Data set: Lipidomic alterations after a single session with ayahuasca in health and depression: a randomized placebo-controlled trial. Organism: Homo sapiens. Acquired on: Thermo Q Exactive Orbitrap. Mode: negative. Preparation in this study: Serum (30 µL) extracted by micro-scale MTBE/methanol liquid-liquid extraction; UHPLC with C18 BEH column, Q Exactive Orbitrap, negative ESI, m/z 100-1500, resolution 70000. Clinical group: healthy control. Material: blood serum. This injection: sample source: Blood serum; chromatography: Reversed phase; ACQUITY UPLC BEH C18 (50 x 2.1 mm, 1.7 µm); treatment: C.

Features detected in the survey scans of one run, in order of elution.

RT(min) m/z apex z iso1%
8.69 365.031 2.1e5 - -
8.69 224.023 1.4e5 - -
8.70 497.316 3.2e5 - -
8.70 297.280 2.9e5 - -
8.70 407.265 2.9e5 - -
8.70 359.208 1.6e5 - -
8.70 141.062 1.6e5 - -
8.70 227.092 1.3e5 - -
8.72 285.271 2.7e5 - -
8.72 132.868 1.6e5 - -
8.73 391.315 4.4e5 - -
8.73 517.279 2.2e5 - -
8.73 141.012 2.1e5 - -
8.73 378.059 1.8e5 - -
8.73 495.442 1.4e5 - -
8.73 256.946 1.3e5 - -
8.73 403.270 1.3e5 - -
8.74 693.301 2.6e5 - -
8.74 855.592 2.4e5 - -
8.74 239.129 2.1e5 - -
8.74 357.191 1.6e5 - -
8.74 223.027 1.3e5 - -
8.74 134.865 1.3e5 - -
8.74 299.186 1.3e5 - -
8.75 697.327 3.9e5 - -
8.75 542.300 3.9e5 - -
8.75 141.011 3.6e5 - -
8.75 616.272 3.1e5 - -
8.75 415.233 2.4e5 - -
8.75 588.307 2.2e5 - -
8.75 301.166 2.1e5 - -
8.75 629.338 2.1e5 - -
8.75 259.155 1.9e5 - -
8.75 211.134 1.9e5 - -
8.75 375.203 1.8e5 - -
8.75 418.914 1.8e5 - -
8.75 173.118 1.8e5 - -
8.75 681.302 1.7e5 - -
8.75 271.228 1.6e5 - -
8.75 546.282 1.6e5 - -
8.75 283.191 1.6e5 - -
8.75 200.945 1.5e5 - -
8.77 449.099 2.0e5 - -
8.77 581.515 1.8e5 - -
8.77 199.045 1.8e5 - -
8.77 202.997 1.6e5 - -
8.77 330.892 1.4e5 - -
8.78 691.560 3.5e5 - -
8.78 396.931 3.4e5 - -
8.78 717.462 2.0e5 - -
8.78 403.233 1.9e5 - -
8.78 116.204 1.9e5 - -
8.78 301.078 1.5e5 - -
8.78 472.287 1.4e5 - -
8.78 196.994 1.4e5 - -
8.79 465.583 4.1e5 - -
8.79 515.281 3.9e5 - -
8.79 521.277 3.6e5 - -
8.79 586.333 3.0e5 - -
8.79 525.309 2.8e5 - -
8.79 647.511 2.8e5 - -
8.79 319.034 2.8e5 - -
8.79 202.029 2.6e5 - -
8.79 425.364 2.4e5 - -
8.79 317.197 2.0e5 - -
8.79 625.286 2.0e5 - -
8.79 257.139 1.9e5 - -
8.79 116.579 1.9e5 - -
8.79 495.318 1.7e5 - -
8.79 605.250 1.6e5 - -
8.79 459.261 1.5e5 - -
8.79 415.197 1.3e5 - -
8.80 698.328 3.1e5 - -
8.80 298.157 2.4e5 - -
8.80 224.023 2.3e5 - -
8.80 592.320 2.2e5 - -
8.80 221.999 2.1e5 - -
8.80 487.209 1.8e5 - -
8.80 551.343 1.8e5 - -
8.80 776.616 1.8e5 - -
8.80 336.964 1.6e5 - -
8.80 473.281 1.5e5 - -
8.80 354.014 1.5e5 - -
8.80 529.269 1.4e5 - -
8.81 116.328 2.8e5 - -
8.81 621.208 2.6e5 - -
8.81 694.248 2.3e5 - -
8.81 229.144 1.9e5 - -
8.81 621.261 1.9e5 - -
8.81 441.017 1.9e5 - -
8.81 300.081 1.8e5 - -
8.81 541.346 1.8e5 - -
8.81 433.316 1.8e5 - -
8.81 445.243 1.6e5 - -
8.81 331.176 1.5e5 - -
8.81 315.181 9.6e4 - -
8.83 793.568 3.2e5 - -
8.83 187.097 2.2e5 - -
8.83 257.240 1.8e5 - -
8.83 203.029 1.8e5 - -
8.83 509.315 1.7e5 - -
8.83 267.233 1.5e5 - -
8.83 157.050 1.5e5 - -
8.84 465.033 4.0e5 - -
8.84 463.328 2.9e5 - -
8.84 510.353 2.2e5 - -
8.84 217.088 1.8e5 - -
8.84 173.082 1.7e5 - -
8.84 361.187 1.6e5 - -
8.84 158.989 1.4e5 - -
8.85 248.080 1.7e5 - -
8.85 113.061 1.6e5 - -
8.85 403.196 1.6e5 - -
8.85 269.013 1.2e5 - -
8.86 495.337 4.1e5 - -
8.86 291.008 1.5e5 - -
8.86 229.108 1.3e5 - -
8.86 173.045 1.2e5 - -
8.87 375.166 1.4e5 - -
8.89 378.059 1.9e5 - -
8.89 116.080 1.5e5 - -
8.89 309.031 1.3e5 - -
8.89 178.095 1.3e5 - -
8.90 803.263 1.9e5 - -
8.90 407.294 1.5e5 - -
8.90 844.607 1.5e5 - -
8.90 283.155 1.3e5 - -
8.90 125.097 1.2e5 - -
8.91 563.274 3.5e5 - -
8.91 441.018 1.9e5 - -
8.91 285.207 1.7e5 - -
8.91 853.534 1.7e5 - -
8.91 336.964 1.5e5 - -
8.91 180.066 1.5e5 - -
8.91 387.203 1.5e5 - -
8.91 496.341 1.4e5 - -
8.92 123.902 1.7e5 - -
8.93 547.296 4.2e5 - -
8.93 135.045 2.4e5 - -
8.93 629.339 1.7e5 - -
8.93 597.218 1.7e5 - -
8.93 245.997 1.6e5 - -
8.93 664.320 1.4e5 - -
8.95 519.349 2.5e5 - -
8.95 141.061 1.8e5 - -
8.95 826.595 1.7e5 - -
8.95 227.165 1.7e5 - -
8.95 159.975 1.3e5 - -
8.95 418.914 1.2e5 - -
8.95 171.020 1.1e5 - -
8.96 137.027 3.5e5 - -
8.96 445.267 3.2e5 - -
8.96 387.329 1.6e5 - -
8.97 217.013 4.2e5 - -
8.97 118.969 2.2e5 - -
8.97 434.860 1.9e5 - -
8.97 801.262 1.6e5 - -
8.97 628.345 1.6e5 - -
8.97 411.348 1.6e5 - -
8.98 548.313 2.8e5 - -
8.98 603.306 2.4e5 - -
8.98 522.238 2.3e5 - -
8.98 539.272 1.9e5 - -
8.98 766.288 1.9e5 - -
8.98 199.134 1.4e5 - -
8.99 545.284 3.9e5 - -
8.99 141.011 3.3e5 - -
8.99 887.564 3.1e5 1 60
8.99 544.231 3.0e5 - -
8.99 605.251 2.5e5 - -
8.99 301.011 1.7e5 - -
9.01 215.010 2.4e5 - -
9.01 203.030 2.1e5 - -
9.01 294.179 1.9e5 - -
9.01 259.119 1.6e5 - -
9.01 256.946 1.5e5 - -
9.01 913.557 1.5e5 - -
9.01 173.045 1.3e5 - -
9.01 271.192 1.1e5 - -
9.02 346.177 3.0e5 - -
9.02 259.155 1.8e5 - -
9.02 375.203 1.6e5 - -
9.02 327.254 1.6e5 - -
9.02 183.033 1.5e5 - -
9.02 116.453 1.3e5 - -
9.03 126.905 2.0e5 - -
9.03 305.160 1.8e5 - -
9.03 437.026 1.6e5 - -
9.03 343.176 1.6e5 - -
9.04 517.301 2.3e5 - -
9.04 243.160 2.1e5 - -
9.04 839.574 1.9e5 - -
9.04 529.269 1.6e5 - -
9.04 433.316 1.4e5 - -
9.05 509.352 4.4e5 - -
9.05 454.291 4.4e5 - -
9.05 693.247 4.2e5 - -
9.05 224.993 2.3e5 - -
9.05 113.061 1.8e5 - -
9.05 100.934 1.7e5 - -
9.05 229.108 1.5e5 - -
9.05 173.118 1.5e5 - -
9.05 234.975 1.5e5 - -
9.05 219.999 1.4e5 - -
9.05 116.080 1.2e5 - -
9.07 565.267 2.2e5 - -
9.07 331.176 2.1e5 - -
9.07 300.263 1.7e5 - -
9.07 336.910 1.5e5 - -
9.08 465.046 4.1e5 - -
9.08 604.252 3.5e5 - -
9.08 228.045 2.8e5 - -
9.08 203.030 2.5e5 - -
9.08 698.328 2.3e5 - -
9.08 363.042 2.3e5 - -
9.08 319.034 2.2e5 - -
9.08 271.228 2.1e5 - -
9.08 465.371 2.0e5 - -
9.08 643.356 2.0e5 - -
9.08 370.869 2.0e5 3 74
9.08 665.316 1.9e5 - -
9.08 551.343 1.8e5 - -
9.08 239.129 1.5e5 - -
9.08 227.129 1.4e5 - -
9.08 241.181 1.4e5 - -
9.08 359.208 1.4e5 - -
9.08 314.915 1.2e5 - -
9.09 621.208 2.3e5 - -
9.09 293.892 1.5e5 - -
9.09 345.155 1.5e5 - -
9.10 548.258 2.6e5 - -
9.10 549.295 2.5e5 - -
9.10 495.318 1.8e5 - -
9.10 517.279 1.8e5 - -
9.10 375.166 1.8e5 - -
9.10 623.524 1.7e5 - -
9.10 313.238 1.4e5 - -
9.11 582.377 3.7e5 - -
9.11 359.171 2.5e5 - -
9.11 442.979 1.5e5 - -
9.11 126.987 1.5e5 - -
9.11 364.986 1.4e5 - -
9.11 361.187 1.4e5 - -
9.11 306.026 1.2e5 - -
9.13 465.033 3.7e5 1 30
9.13 304.964 2.3e5 - -
9.13 357.191 1.9e5 - -
9.14 457.998 2.0e5 - -
9.14 449.098 1.8e5 - -
9.14 122.033 1.2e5 - -
9.16 211.134 2.4e5 - -
9.16 259.119 1.4e5 - -
9.17 203.029 2.4e5 - -
9.17 637.305 2.0e5 - -
9.17 241.145 1.7e5 - -
9.17 535.386 1.7e5 - -
9.17 200.174 1.7e5 - -
9.17 516.935 1.5e5 - -
9.17 127.040 1.5e5 - -
9.17 148.970 1.2e5 - -
9.19 364.888 1.2e5 - -
9.19 276.932 1.2e5 - -
9.20 558.301 1.7e5 - -
9.20 731.477 1.6e5 - -
9.20 379.251 1.4e5 - -
9.20 365.343 1.3e5 - -
9.20 717.461 1.3e5 - -
9.20 614.984 1.2e5 - -
9.21 693.300 2.1e5 - -
9.21 466.265 1.5e5 - -
9.21 371.170 1.4e5 - -
9.21 585.277 1.4e5 - -
9.21 229.144 1.2e5 - -
9.22 676.292 2.8e5 - -
9.22 141.011 2.8e5 - -
9.22 126.905 2.0e5 - -
9.22 245.997 1.6e5 - -
9.22 285.270 1.5e5 - -
9.22 567.225 1.5e5 - -
9.22 257.052 1.2e5 - -
9.24 465.042 3.4e5 - -
9.24 329.160 2.5e5 - -
9.24 429.212 1.8e5 - -
9.24 343.176 1.5e5 - -
9.25 174.992 2.5e5 - -
9.25 216.918 1.9e5 - -
9.25 215.129 1.7e5 - -
9.25 125.097 1.6e5 - -
9.25 359.208 1.3e5 - -
9.25 280.974 1.3e5 - -
9.25 301.202 1.1e5 - -
9.26 137.027 3.9e5 - -
9.26 495.345 2.4e5 - -
9.26 248.080 1.8e5 - -
9.26 562.288 1.5e5 - -
9.26 294.179 1.3e5 - -
9.26 354.014 1.1e5 - -
9.26 299.186 1.0e5 - -
9.27 863.564 2.3e5 - -
9.27 392.905 1.7e5 - -
9.27 283.191 1.6e5 - -
9.27 803.262 1.5e5 - -
9.27 127.996 1.3e5 - -
9.27 391.316 1.2e5 - -
9.27 245.139 9.7e4 - -
9.28 217.089 2.1e5 - -
9.28 787.597 2.0e5 - -
9.28 698.328 1.3e5 - -
9.28 227.129 1.3e5 - -
9.28 448.997 1.1e5 - -
9.29 224.993 1.8e5 - -
9.29 201.077 1.6e5 - -
9.29 141.092 1.5e5 - -
9.29 300.263 1.1e5 - -
9.31 642.542 2.0e5 - -
9.31 637.305 1.9e5 - -
9.31 215.165 1.3e5 - -
9.31 216.004 1.1e5 - -
9.32 381.374 2.6e5 - -
9.32 588.306 2.4e5 - -
9.32 415.233 2.0e5 - -
9.32 428.915 1.5e5 - -
9.32 389.218 1.5e5 - -
9.32 140.973 1.3e5 - -
9.32 315.927 9.9e4 - -
9.33 380.033 4.2e5 - -
9.33 671.296 2.6e5 - -
9.33 640.265 2.4e5 - -
9.33 132.868 2.1e5 - -
9.33 433.208 1.7e5 - -
9.33 217.017 1.6e5 - -
9.33 633.326 1.6e5 - -
9.33 327.254 1.6e5 - -
9.33 461.240 1.5e5 - -
9.33 433.317 1.5e5 - -
9.33 301.165 1.3e5 - -
9.33 245.103 1.3e5 - -
9.33 509.316 1.2e5 - -
9.33 475.254 1.2e5 - -
9.33 681.302 1.2e5 - -
9.33 200.945 1.1e5 - -
9.34 454.292 1.9e5 - -
9.34 579.535 1.9e5 - -
9.34 209.969 1.8e5 - -
9.34 241.144 1.4e5 - -
9.35 465.430 1.4e5 - -
9.37 217.086 2.1e5 - -
9.37 369.301 1.8e5 - -
9.37 343.176 1.2e5 - -
9.37 141.024 1.2e5 - -
9.37 219.999 1.2e5 - -
9.37 234.975 9.6e4 - -
9.37 635.562 9.2e4 - -
9.38 375.202 1.7e5 - -
9.38 301.129 1.2e5 - -
9.39 375.166 1.5e5 - -
9.39 767.285 1.2e5 - -
9.39 391.305 1.1e5 - -
9.39 173.118 1.0e5 - -
9.40 162.020 1.5e5 - -
9.40 226.145 1.4e5 - -
9.40 264.946 1.4e5 - -
9.40 178.095 1.2e5 - -
9.40 204.026 1.2e5 - -
9.40 283.191 1.2e5 - -
9.40 314.915 1.2e5 - -
9.40 127.076 1.2e5 - -
9.40 118.041 8.7e4 - -
9.41 217.108 1.9e5 - -
9.41 776.615 1.8e5 - -
9.41 379.252 1.4e5 - -
9.41 482.297 1.3e5 - -
9.41 644.356 1.2e5 - -
9.41 443.228 9.5e4 - -
9.43 465.570 2.1e5 - -
9.43 377.004 1.6e5 - -
9.43 213.015 1.5e5 - -
9.43 331.176 1.5e5 - -
9.43 371.208 1.3e5 - -
9.44 492.246 1.4e5 - -
9.44 508.481 1.3e5 - -
9.44 229.108 1.3e5 - -
9.44 149.009 1.2e5 - -
9.44 519.349 9.2e4 - -
9.45 563.282 2.0e5 - -
9.45 248.080 1.9e5 - -
9.45 473.384 1.9e5 - -
9.45 537.304 1.8e5 - -
9.45 442.980 1.7e5 - -
9.45 199.134 1.7e5 - -
9.45 558.303 1.5e5 - -
9.45 429.250 1.3e5 - -
9.45 548.298 1.1e5 - -
9.46 279.039 1.6e5 - -
9.46 341.196 1.6e5 - -
9.46 623.561 1.1e5 - -
9.46 118.918 1.0e5 - -
9.46 282.252 8.7e4 - -
9.47 137.027 4.0e5 - -
9.47 216.918 2.0e5 - -
